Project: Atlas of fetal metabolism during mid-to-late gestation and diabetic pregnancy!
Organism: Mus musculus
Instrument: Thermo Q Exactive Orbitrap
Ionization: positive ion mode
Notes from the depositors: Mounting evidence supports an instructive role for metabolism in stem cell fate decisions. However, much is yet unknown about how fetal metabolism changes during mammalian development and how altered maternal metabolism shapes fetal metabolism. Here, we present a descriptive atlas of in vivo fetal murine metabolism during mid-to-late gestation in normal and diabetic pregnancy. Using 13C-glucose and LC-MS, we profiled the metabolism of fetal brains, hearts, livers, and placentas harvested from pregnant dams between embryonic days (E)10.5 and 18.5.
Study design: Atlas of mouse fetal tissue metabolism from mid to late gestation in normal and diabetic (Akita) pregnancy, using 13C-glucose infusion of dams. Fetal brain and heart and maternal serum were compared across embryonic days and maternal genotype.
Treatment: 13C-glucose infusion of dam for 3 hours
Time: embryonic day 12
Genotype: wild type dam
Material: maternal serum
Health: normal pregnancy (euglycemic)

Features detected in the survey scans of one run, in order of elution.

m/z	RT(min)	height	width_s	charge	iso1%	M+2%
313.1748	3.78	5.2e4	121	-	-	-
293.2578	3.78	3.0e4	30	-	-	-
310.1272	3.78	2.4e4	45	-	-	-
255.1435	3.78	2.3e4	51	-	-	-
600.3539	3.78	1.6e4	23	-	-	-
194.1019	3.78	1.6e4	29	-	-	-
257.1682	3.78	1.6e4	49	-	-	-
366.0939	3.78	1.3e4	29	-	-	-
114.0982	3.83	8.2e4	29	-	-	-
175.1074	3.83	5.2e4	26	-	-	-
148.0601	3.83	4.6e4	48	-	-	-
114.0743	3.83	3.9e4	26	-	-	-
168.0321	3.83	3.9e4	29	-	-	-
139.0421	3.83	3.5e4	36	-	-	-
158.1104	3.83	3.3e4	35	-	-	-
115.0866	3.83	3.2e4	16	-	-	-
158.1232	3.83	3.1e4	23	-	-	-
114.0603	3.83	2.5e4	29	-	-	-
156.0652	3.83	1.5e4	48	-	-	-
416.0271	3.83	1.5e4	45	-	-	-
227.1245	3.88	1.7e5	26	-	-	-
325.1530	3.88	1.5e5	29	1	11	-
182.1020	3.88	7.4e4	45	-	-	-
185.0569	3.88	6.6e4	38	-	-	-
136.0480	3.88	6.5e4	35	-	-	-
125.0709	3.88	5.8e4	252	-	-	-
166.0774	3.88	4.0e4	32	-	-	-
113.0598	3.88	3.7e4	45	-	-	-
395.3368	3.88	3.4e4	29	-	-	-
212.0744	3.88	3.2e4	29	-	-	-
300.1197	3.88	2.4e4	61	-	-	-
158.1041	3.88	2.2e4	19	-	-	-
192.1050	3.88	2.0e4	16	-	-	-
208.0634	3.88	1.9e4	36	-	-	-
434.3331	3.88	1.6e4	39	-	-	-
393.3211	3.88	1.5e4	13	-	-	-
183.0763	3.88	1.3e4	26	-	-	-
166.0724	3.94	2.9e5	20	1	8	-
114.0791	3.94	1.3e5	32	-	-	-
115.0633	3.94	1.2e5	29	-	-	-
